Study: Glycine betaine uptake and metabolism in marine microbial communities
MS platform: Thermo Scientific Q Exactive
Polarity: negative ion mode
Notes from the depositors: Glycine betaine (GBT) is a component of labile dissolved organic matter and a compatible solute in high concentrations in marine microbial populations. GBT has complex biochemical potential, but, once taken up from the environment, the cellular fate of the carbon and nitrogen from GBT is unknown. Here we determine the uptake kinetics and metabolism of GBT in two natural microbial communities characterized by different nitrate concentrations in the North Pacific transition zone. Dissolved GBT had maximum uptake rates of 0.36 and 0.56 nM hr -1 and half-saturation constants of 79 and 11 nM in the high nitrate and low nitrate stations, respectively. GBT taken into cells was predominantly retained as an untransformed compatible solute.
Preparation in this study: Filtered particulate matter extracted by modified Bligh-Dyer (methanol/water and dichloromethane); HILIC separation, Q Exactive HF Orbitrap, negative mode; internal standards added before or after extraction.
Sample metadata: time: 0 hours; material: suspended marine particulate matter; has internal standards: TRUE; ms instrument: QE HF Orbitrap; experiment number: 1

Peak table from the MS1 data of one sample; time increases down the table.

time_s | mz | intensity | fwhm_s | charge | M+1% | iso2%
151 | 129.055 | 9.2e4 | 6 | - | - | -
151 | 128.034 | 8.9e4 | 7 | - | - | -
152 | 135.044 | 3.0e5 | 6 | - | - | -
153 | 61.001 | 1.0e6 | 6 | - | - | -
153 | 256.236 | 3.5e5 | 47 | - | - | -
154 | 155.070 | 1.5e5 | 6 | - | - | -
154 | 141.000 | 1.3e5 | 11 | - | - | -
155 | 92.049 | 1.6e5 | 20 | - | - | -
155 | 188.939 | 1.5e5 | 30 | - | - | -
156 | 107.043 | 9.7e5 | 6 | - | - | -
156 | 105.045 | 9.3e5 | 11 | - | - | -
156 | 133.051 | 8.2e5 | 10 | - | - | -
156 | 131.035 | 7.7e5 | 13 | - | - | -
156 | 200.093 | 2.9e5 | 8 | - | - | -
156 | 119.060 | 2.3e5 | 7 | - | - | -
156 | 156.996 | 1.2e5 | 5 | - | - | -
157 | 61.004 | 2.7e5 | 43 | - | - | -
157 | 167.087 | 2.7e5 | 10 | - | - | -
157 | 63.999 | 1.4e5 | 7 | - | - | -
158 | 149.000 | 3.1e5 | 6 | - | - | -
159 | 130.040 | 1.0e6 | 7 | - | - | -
159 | 96.959 | 9.0e5 | 7 | - | - | -
159 | 163.062 | 8.8e5 | 7 | - | - | -
159 | 150.066 | 8.4e5 | 7 | - | - | -
159 | 136.051 | 8.4e5 | 4 | - | - | -
159 | 68.013 | 8.3e5 | 4 | - | - | -
159 | 124.050 | 6.1e5 | 10 | - | - | -
159 | 110.035 | 6.0e5 | 4 | - | - | -
159 | 95.024 | 5.4e5 | 4 | - | - | -
159 | 177.077 | 4.7e5 | 8 | - | - | -
159 | 189.077 | 4.5e5 | 8 | - | - | -
159 | 198.078 | 4.2e5 | 11 | - | - | -
159 | 161.082 | 3.5e5 | 12 | - | - | -
159 | 162.078 | 3.2e5 | 12 | - | - | -
159 | 61.005 | 2.1e5 | 19 | - | - | -
159 | 188.093 | 2.1e5 | 7 | - | - | -
159 | 119.024 | 2.0e5 | 8 | - | - | -
159 | 76.987 | 1.9e5 | 19 | - | - | -
159 | 201.077 | 1.7e5 | 12 | - | - | -
160 | 173.117 | 6.1e5 | 5 | - | - | -
160 | 227.201 | 1.6e5 | 18 | - | - | -
161 | 237.124 | 1.0e6 | 6 | - | - | -
161 | 61.017 | 9.2e5 | 6 | - | - | -
161 | 74.989 | 4.6e5 | 4 | - | - | -
161 | 93.000 | 2.9e5 | 5 | - | - | -
161 | 157.086 | 2.8e5 | 27 | - | - | -
161 | 92.020 | 2.6e5 | 4 | - | - | -
161 | 128.034 | 1.4e5 | 11 | - | - | -
161 | 169.086 | 1.3e5 | 6 | - | - | -
162 | 159.102 | 7.3e5 | 4 | - | - | -
162 | 357.062 | 7.3e5 | 3 | - | - | -
162 | 140.009 | 3.4e5 | 5 | - | - | -
162 | 129.055 | 3.3e5 | 8 | - | - | -
162 | 182.012 | 2.8e5 | 4 | - | - | -
162 | 143.070 | 2.6e5 | 13 | - | - | -
163 | 121.051 | 8.8e5 | 5 | - | - | -
163 | 118.040 | 7.0e5 | 5 | - | - | -
163 | 157.051 | 6.7e5 | 12 | - | - | -
163 | 134.894 | 1.2e5 | 9 | - | - | -
165 | 85.028 | 4.0e5 | 15 | - | - | -
165 | 125.034 | 1.2e5 | 12 | - | - | -
165 | 560.876 | 1.2e5 | 7 | - | - | -
166 | 60.869 | 7.1e5 | 10 | - | - | -
166 | 100.984 | 2.5e5 | 47 | - | - | -
166 | 84.008 | 2.3e5 | 18 | - | - | -
166 | 186.113 | 2.3e5 | 4 | - | - | -
166 | 88.003 | 1.4e5 | 20 | - | - | -
167 | 61.005 | 2.4e5 | 7 | - | - | -
167 | 227.865 | 2.3e5 | 25 | - | - | -
167 | 80.010 | 2.1e5 | 46 | - | - | -
167 | 74.993 | 1.5e5 | 22 | - | - | -
167 | 165.018 | 4.0e5 | 32 | - | - | -
167 | 168.049 | 8.9e4 | 8 | - | - | -
168 | 164.034 | 2.9e5 | 13 | - | - | -
168 | 63.999 | 1.8e5 | 6 | - | - | -
169 | 102.055 | 1.6e5 | 44 | - | - | -
169 | 208.061 | 9.0e4 | 10 | - | - | -
170 | 133.991 | 1.7e5 | 21 | - | - | -
170 | 72.992 | 1.3e5 | 9 | - | - | -
172 | 157.011 | 1.2e5 | 7 | - | - | -
173 | 145.051 | 9.7e5 | 4 | - | - | -
173 | 65.013 | 9.4e5 | 6 | - | - | -
173 | 60.967 | 9.2e5 | 7 | - | - | -
173 | 148.051 | 6.5e5 | 4 | - | - | -
173 | 123.055 | 6.3e5 | 4 | - | - | -
173 | 121.051 | 6.1e5 | 7 | - | - | -
173 | 105.045 | 5.8e5 | 7 | - | - | -
173 | 120.055 | 5.6e5 | 5 | - | - | -
173 | 186.078 | 5.0e5 | 5 | - | - | -
173 | 159.067 | 4.6e5 | 7 | - | - | -
173 | 110.035 | 4.4e5 | 6 | - | - | -
173 | 149.046 | 2.8e5 | 7 | - | - | -
173 | 65.997 | 2.7e5 | 9 | - | - | -
173 | 96.008 | 1.7e5 | 7 | - | - | -
173 | 87.008 | 1.3e5 | 29 | - | - | -
176 | 61.017 | 5.0e5 | 11 | - | - | -
176 | 90.970 | 1.5e5 | 29 | - | - | -
178 | 339.904 | 5.0e5 | 14 | - | - | -
178 | 196.910 | 1.6e5 | 25 | - | - | -
178 | 137.939 | 1.3e5 | 8 | - | - | -
